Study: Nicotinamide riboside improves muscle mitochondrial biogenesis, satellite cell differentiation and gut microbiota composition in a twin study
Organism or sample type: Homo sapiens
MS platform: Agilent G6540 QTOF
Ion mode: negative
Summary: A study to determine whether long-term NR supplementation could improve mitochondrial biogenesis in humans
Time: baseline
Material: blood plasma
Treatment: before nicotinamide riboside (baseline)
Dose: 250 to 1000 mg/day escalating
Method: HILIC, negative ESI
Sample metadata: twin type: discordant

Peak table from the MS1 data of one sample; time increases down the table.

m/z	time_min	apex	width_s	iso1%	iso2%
260.997	1.03	1.1e3	9	-	-
885.008	1.03	1.1e3	25	-	-
867.009	1.03	1.0e3	10	-	-
292.988	1.04	1.7e3	9	-	-
446.996	1.04	1.6e3	26	-	-
602.997	1.04	1.6e3	72	61	-
510.996	1.04	1.6e3	36	-	-
574.999	1.04	1.6e3	6	-	-
609.001	1.04	1.6e3	9	-	-
442.996	1.04	1.6e3	32	-	-
664.999	1.04	1.6e3	35	-	-
424.992	1.04	1.6e3	86	-	-
176.998	1.04	1.6e3	5	-	-
364.995	1.04	1.6e3	13	-	-
657.000	1.04	1.6e3	42	-	-
619.002	1.04	1.5e3	56	-	-
737.004	1.04	1.5e3	10	-	-
560.999	1.04	1.5e3	47	-	-
697.006	1.04	1.5e3	10	-	-
282.996	1.04	1.5e3	13	-	-
270.990	1.04	1.4e3	7	-	-
843.003	1.04	1.4e3	23	-	-
795.002	1.04	1.4e3	27	-	-
278.991	1.04	1.4e3	7	-	-
477.162	1.04	1.4e3	3	-	-
204.991	1.04	1.3e3	5	-	-
209.004	1.04	1.3e3	6	-	-
675.000	1.04	1.3e3	46	52	-
757.003	1.04	1.3e3	36	-	-
236.994	1.04	1.3e3	5	-	-
769.002	1.04	1.3e3	37	-	-
721.003	1.04	1.3e3	20	-	-
817.002	1.04	1.3e3	46	-	-
208.985	1.04	1.2e3	12	-	-
723.001	1.04	1.2e3	35	-	-
917.010	1.04	1.2e3	24	-	-
741.007	1.04	1.2e3	18	-	-
703.001	1.04	1.2e3	18	-	-
815.005	1.04	1.2e3	62	-	-
831.003	1.04	1.1e3	41	-	-
717.517	1.04	1.1e3	4	-	-
797.001	1.04	1.1e3	24	-	-
894.989	1.04	1.1e3	8	-	-
246.996	1.04	1.1e3	9	-	-
983.011	1.04	1.1e3	6	-	-
911.005	1.04	1.1e3	28	-	-
925.004	1.04	1.1e3	7	-	-
875.005	1.04	1.0e3	17	-	-
929.001	1.04	1.0e3	20	-	-
891.006	1.04	1.0e3	112	-	-
310.990	1.04	1.0e3	7	-	-
933.015	1.04	1.0e3	6	-	-
659.004	1.05	1.6e3	22	35	-
546.997	1.05	1.6e3	10	-	-
679.000	1.05	1.6e3	12	-	-
569.002	1.05	1.6e3	24	-	-
777.008	1.05	1.5e3	10	-	-
330.995	1.05	1.5e3	6	-	-
550.995	1.05	1.5e3	27	-	-
759.003	1.05	1.4e3	20	-	-
684.998	1.05	1.3e3	23	-	-
702.998	1.05	1.2e3	8	-	-
779.006	1.05	1.2e3	22	-	-
798.998	1.05	1.2e3	5	-	-
841.001	1.05	1.2e3	8	-	-
907.004	1.05	1.1e3	15	-	-
889.008	1.05	1.0e3	40	-	-
901.006	1.05	1.0e3	54	-	-
979.000	1.05	1.0e3	12	-	-
783.002	1.06	1.6e3	32	-	-
155.874	1.06	1.3e3	13	-	-
789.001	1.06	1.3e3	23	-	-
893.003	1.06	1.1e3	8	-	-
903.010	1.06	1.1e3	16	-	-
965.011	1.06	1.0e3	17	-	-
250.995	1.07	1.4e3	35	-	-
839.004	1.07	1.3e3	35	-	-
855.003	1.07	1.1e3	45	-	-
821.004	1.07	1.1e3	29	-	-
829.011	1.07	1.1e3	9	-	-
290.996	1.09	1.6e3	8	-	-
929.010	1.09	1.0e3	8	-	-
316.990	1.12	1.6e3	10	-	-
384.997	1.12	1.4e3	3	-	-
1115.007	1.12	1.1e3	6	-	-
574.998	1.13	1.3e3	23	-	-
588.330	1.14	1.6e3	3	-	-
272.995	1.14	1.1e3	15	-	-
951.019	1.14	1.0e3	4	-	-
685.003	1.15	1.5e3	12	-	-
444.998	1.15	1.4e3	8	-	-
738.996	1.15	1.2e3	14	-	-
284.995	1.15	1.1e3	6	-	-
508.988	1.16	1.5e3	4	-	-
540.997	1.16	1.4e3	9	-	-
625.005	1.16	1.2e3	4	-	-
330.995	1.16	1.1e3	3	-	-
334.991	1.17	1.7e3	21	-	-
634.334	1.17	1.6e3	4	-	-
362.990	1.17	1.3e3	10	-	-
510.253	1.18	1.6e3	4	-	-
622.991	1.18	1.4e3	5	-	-
384.991	1.18	1.3e3	6	-	-
1033.993	1.18	1.2e3	145	-	-
883.010	1.18	1.0e3	13	-	-
505.004	1.19	1.4e3	5	-	-
481.000	1.19	1.3e3	9	-	-
736.995	1.19	1.3e3	4	-	-
312.990	1.19	1.1e3	7	-	-
554.302	1.20	1.5e3	3	-	-
660.995	1.20	1.0e3	4	-	-
534.997	1.21	1.3e3	21	-	-
682.998	1.21	1.3e3	9	-	-
698.998	1.21	1.2e3	32	-	-
1035.660	1.22	1.4e3	2	-	-
611.002	1.22	1.4e3	9	-	-
402.990	1.22	1.3e3	5	-	-
380.993	1.24	1.2e3	5	-	-
362.996	1.24	1.0e3	6	-	-
819.002	1.24	1.0e3	15	-	-
346.996	1.25	1.6e3	6	-	-
512.994	1.25	1.6e3	8	-	-
656.318	1.25	1.4e3	3	-	-
340.994	1.25	1.3e3	8	-	-
444.993	1.25	1.3e3	25	-	-
631.000	1.26	1.6e3	53	-	-
454.999	1.26	1.5e3	8	-	-
414.996	1.26	1.4e3	13	-	-
516.993	1.27	1.4e3	8	-	-
508.341	1.27	1.3e3	2	-	-
502.992	1.27	1.2e3	6	-	-
532.991	1.27	1.2e3	5	-	-
428.992	1.28	1.3e3	15	-	-
632.998	1.29	1.3e3	16	-	-
586.315	1.30	1.5e3	3	-	-
612.998	1.30	1.5e3	55	-	-
280.990	1.30	1.3e3	6	-	-
662.997	1.30	1.3e3	7	-	-
288.996	1.30	1.2e3	15	-	-
559.003	1.30	1.2e3	2	-	-
795.008	1.30	1.1e3	11	-	-
274.989	1.31	1.2e3	6	-	-
767.002	1.31	1.2e3	16	-	-
845.006	1.31	1.2e3	22	-	-
587.005	1.32	1.5e3	6	-	-
544.996	1.32	1.4e3	18	-	-
362.992	1.32	1.3e3	3	-	-
316.994	1.32	1.1e3	10	-	-
703.002	1.32	1.1e3	13	44	-
516.998	1.33	1.5e3	53	-	-
528.998	1.33	1.4e3	36	-	-
661.005	1.33	1.3e3	17	-	-
737.004	1.33	1.2e3	20	-	-
639.003	1.33	1.2e3	13	-	-
496.994	1.33	1.2e3	4	-	-
192.991	1.33	1.2e3	21	-	-
304.996	1.33	1.1e3	7	-	-
761.003	1.33	1.1e3	15	-	-
342.987	1.34	1.6e3	15	-	-
540.995	1.34	1.5e3	37	-	-
1554.991	1.34	1.5e3	3	76	-
598.992	1.34	1.2e3	5	-	-
608.997	1.34	1.2e3	16	-	-
721.003	1.34	1.1e3	21	-	-
252.988	1.34	1.0e3	6	-	-
306.999	1.35	1.6e3	15	-	-
663.006	1.35	1.3e3	12	-	-
595.000	1.35	1.3e3	11	-	-
727.002	1.35	1.2e3	17	-	-
811.010	1.35	1.1e3	9	-	-
272.998	1.35	1.0e3	6	-	-
709.007	1.35	1.0e3	6	-	-
388.996	1.36	1.4e3	3	-	-
284.992	1.36	1.3e3	6	-	-
537.005	1.36	1.3e3	10	-	-
630.992	1.36	1.3e3	7	-	-
542.994	1.36	1.2e3	8	-	-
562.313	1.36	1.1e3	4	-	-
622.998	1.37	1.4e3	30	-	-
713.002	1.37	1.3e3	10	-	-
1103.651	1.37	1.2e3	4	70	-
1025.632	1.37	1.2e3	4	-	-
490.993	1.38	1.6e3	10	-	-
346.993	1.38	1.6e3	35	-	-
449.253	1.38	1.2e3	4	-	-
236.986	1.38	1.0e3	5	-	-
524.995	1.39	1.3e3	73	-	-
280.986	1.39	1.3e3	15	-	-
360.995	1.39	1.2e3	13	-	-
557.323	1.39	1.1e3	12	-	-
613.005	1.39	1.1e3	5	-	-
641.001	1.40	1.5e3	36	-	-
624.997	1.40	1.4e3	20	-	-
532.298	1.40	1.3e3	7	-	-
923.002	1.40	1.0e3	17	-	-
256.988	1.41	1.6e3	12	-	-
348.994	1.41	1.5e3	25	-	-
412.999	1.41	1.3e3	5	-	-
552.999	1.41	1.3e3	14	-	-
659.004	1.41	1.3e3	16	-	-
328.990	1.41	1.2e3	17	-	-
799.002	1.41	1.1e3	16	-	-
460.996	1.42	1.4e3	61	-	-
543.000	1.42	1.3e3	16	-	-
693.005	1.42	1.3e3	6	-	-
871.008	1.42	1.0e3	26	-	-
504.998	1.43	1.7e3	25	-	-
598.998	1.43	1.5e3	29	-	-
583.000	1.43	1.5e3	12	-	-
654.999	1.43	1.3e3	51	-	-
388.993	1.43	1.3e3	8	-	-
579.000	1.43	1.3e3	6	-	-
733.000	1.43	1.2e3	33	-	-
773.003	1.43	1.1e3	24	-	-
691.001	1.43	1.1e3	27	-	-
817.008	1.43	1.1e3	13	-	-
991.011	1.43	1.1e3	18	-	-
526.996	1.44	1.6e3	17	-	-
330.995	1.44	1.3e3	9	-	-
679.001	1.44	1.3e3	53	-	-
640.996	1.44	1.3e3	15	-	-
811.004	1.44	1.2e3	31	-	-
633.001	1.44	1.2e3	9	-	-
715.000	1.44	1.1e3	17	-	-
807.008	1.44	1.1e3	18	-	-
544.994	1.46	1.6e3	12	-	-
448.997	1.46	1.5e3	58	-	-
420.994	1.46	1.5e3	18	-	-
394.987	1.46	1.4e3	12	-	-
513.002	1.46	1.4e3	15	-	-
402.992	1.46	1.4e3	7	-	-
486.996	1.46	1.4e3	15	-	-
670.995	1.46	1.4e3	15	-	-
304.992	1.46	1.3e3	21	-	-
711.004	1.46	1.2e3	14	-	-
580.286	1.46	1.1e3	2	-	-
366.994	1.47	1.7e3	24	-	-
378.999	1.47	1.5e3	6	-	-
626.998	1.47	1.5e3	29	-	-
240.992	1.47	1.5e3	12	-	-
373.000	1.47	1.4e3	2	-	-
610.999	1.47	1.4e3	15	-	-
775.004	1.47	1.2e3	34	-	-
785.002	1.47	1.1e3	36	-	-
386.995	1.48	1.7e3	18	-	-
745.001	1.48	1.6e3	68	-	-
751.005	1.48	1.2e3	35	-	-
362.995	1.48	1.2e3	8	-	-
769.000	1.48	1.2e3	26	-	-
597.001	1.48	1.2e3	20	-	-
748.995	1.48	1.0e3	5	-	-
472.997	1.49	1.6e3	43	-	-
586.998	1.49	1.5e3	65	-	-
320.993	1.49	1.4e3	9	-	-
576.997	1.49	1.4e3	34	-	-
280.989	1.49	1.4e3	13	-	-
354.989	1.49	1.4e3	8	-	-
661.000	1.49	1.3e3	48	-	-
684.997	1.49	1.3e3	20	-	-
797.005	1.49	1.3e3	38	-	-
741.001	1.49	1.2e3	28	-	-
628.999	1.49	1.2e3	18	-	-
404.994	1.50	1.7e3	26	-	-
454.997	1.50	1.7e3	54	-	-
696.999	1.50	1.4e3	56	-	-
614.996	1.50	1.3e3	21	-	-
637.000	1.50	1.3e3	119	-	-
370.992	1.50	1.3e3	5	-	-
663.000	1.50	1.3e3	18	-	-
638.997	1.50	1.1e3	13	-	-
703.001	1.50	1.1e3	7	-	-
839.011	1.50	1.0e3	7	-	-
735.001	1.50	1.0e3	28	-	-
530.998	1.51	1.7e3	12	-	-
791.005	1.51	1.7e3	10	-	-
470.994	1.51	1.6e3	40	-	-
478.994	1.51	1.5e3	18	-	-
572.997	1.51	1.5e3	65	-	-
296.687	1.51	1.4e3	2	-	-
352.992	1.51	1.4e3	17	-	-
398.995	1.51	1.4e3	46	-	-
464.999	1.51	1.4e3	17	-	-
570.995	1.51	1.4e3	33	-	-
719.002	1.51	1.3e3	24	-	-
729.001	1.51	1.2e3	97	-	-
783.002	1.51	1.2e3	19	-	-
712.998	1.51	1.1e3	11	-	-
841.007	1.51	1.1e3	24	-	-
853.006	1.51	1.0e3	34	-	-
284.997	1.52	1.6e3	28	-	-
182.825	1.52	1.5e3	2	-	-
224.763	1.52	1.4e3	4	-	-
410.994	1.52	1.3e3	52	-	-
683.001	1.52	1.3e3	48	-	-
669.000	1.52	1.2e3	2	-	-
78.919	1.52	1.2e3	3	-	-
222.765	1.52	1.2e3	4	-	-
360.989	1.52	1.1e3	4	-	-
761.009	1.52	1.1e3	7	-	-
759.001	1.53	1.3e3	48	-	-
405.000	1.53	1.3e3	6	-	-
250.994	1.53	1.3e3	20	-	-
751.002	1.53	1.3e3	19	-	-
496.994	1.53	1.2e3	12	-	-
765.003	1.53	1.1e3	37	-	-
789.004	1.53	1.1e3	21	-	-
710.995	1.53	1.0e3	8	-	-
438.995	1.54	1.6e3	48	-	-
502.999	1.54	1.6e3	11	-	-
342.991	1.54	1.5e3	19	-	-
704.998	1.54	1.4e3	27	-	-
336.996	1.54	1.4e3	6	-	-
574.994	1.54	1.4e3	11	-	-
484.991	1.54	1.3e3	6	-	-
620.999	1.54	1.3e3	12	-	-
286.994	1.54	1.3e3	7	-	-
787.002	1.54	1.1e3	55	-	-
312.993	1.55	1.6e3	17	-	-
725.001	1.55	1.2e3	58	-	-
330.991	1.55	1.1e3	10	-	-
428.994	1.56	1.6e3	16	-	-
486.996	1.56	1.6e3	35	-	-
625.002	1.56	1.4e3	9	-	-
254.991	1.56	1.2e3	12	-	-
739.003	1.56	1.1e3	52	-	-
937.007	1.56	1.0e3	73	-	-
338.996	1.57	1.6e3	20	-	-
843.004	1.57	1.3e3	48	-	-
492.989	1.57	1.1e3	6	-	-
226.994	1.58	1.4e3	6	-	-
194.103	1.58	1.4e3	2	-	-
607.002	1.58	1.2e3	4	-	-
382.999	1.59	1.5e3	4	-	-
340.998	1.59	1.5e3	13	-	-
482.994	1.60	1.6e3	20	-	-
302.046	1.60	1.4e3	4	-	-
707.000	1.60	1.2e3	16	-	-
748.995	1.60	1.0e3	4	-	-
642.994	1.60	1.0e3	2	-	-
769.008	1.60	1.0e3	7	-	-
259.001	1.61	1.6e3	7	-	-
296.993	1.61	1.2e3	5	-	-
530.992	1.61	1.1e3	5	-	-
690.994	1.61	1.0e3	11	-	-
512.995	1.62	1.5e3	20	-	-
262.993	1.62	1.4e3	42	-	-
638.998	1.62	1.3e3	10	-	-
560.995	1.62	1.1e3	9	-	-
302.990	1.63	1.5e3	20	-	-
370.991	1.63	1.3e3	7	-	-
855.006	1.63	1.2e3	29	-	-
649.002	1.63	1.1e3	5	-	-
382.994	1.64	1.6e3	2	-	-
618.999	1.64	1.4e3	74	-	-
530.999	1.64	1.4e3	13	-	-
380.993	1.64	1.3e3	12	-	-
290.999	1.64	1.1e3	8	-	-
284.996	1.64	1.0e3	12	-	-
316.991	1.65	1.4e3	25	-	-
505.002	1.65	1.4e3	9	-	-
689.001	1.65	1.3e3	29	-	-
699.002	1.65	1.2e3	17	-	-
394.986	1.65	1.1e3	5	-	-
723.000	1.66	1.3e3	92	-	-
837.004	1.66	1.0e3	16	-	-
685.003	1.66	1.0e3	4	-	-
582.993	1.67	1.5e3	4	-	-
286.989	1.67	1.5e3	17	-	-
544.995	1.67	1.4e3	29	-	-
564.998	1.68	1.3e3	15	-	-
474.992	1.68	1.2e3	21	-	-
669.003	1.68	1.0e3	9	-	-
538.994	1.69	1.6e3	100	-	-
526.994	1.69	1.3e3	29	-	-
567.000	1.69	1.3e3	12	-	-
598.994	1.69	1.3e3	12	-	-
737.000	1.69	1.2e3	21	-	-
224.997	1.69	1.1e3	45	-	-
552.993	1.70	1.2e3	9	-	-
404.998	1.70	1.2e3	4	-	-
829.003	1.70	1.1e3	38	-	-
597.004	1.70	1.1e3	6	-	-
450.993	1.71	1.7e3	48	-	-
473.001	1.71	1.3e3	7	-	-
430.993	1.71	1.3e3	18	-	-
510.997	1.71	1.3e3	20	-	-
815.010	1.71	1.1e3	6	-	-
338.992	1.73	1.5e3	10	-	-
352.989	1.73	1.3e3	10	-	-
476.278	1.73	1.2e3	3	-	-
604.994	1.73	1.1e3	6	-	-
783.001	1.73	1.1e3	17	-	-
462.994	1.75	1.5e3	25	-	-
574.997	1.75	1.3e3	17	-	-
354.988	1.75	1.3e3	5	-	-
410.991	1.75	1.2e3	12	-	-
731.001	1.75	1.1e3	9	-	-
382.997	1.76	1.6e3	39	-	-
394.992	1.76	1.4e3	23	-	-
813.002	1.76	1.1e3	105	-	-
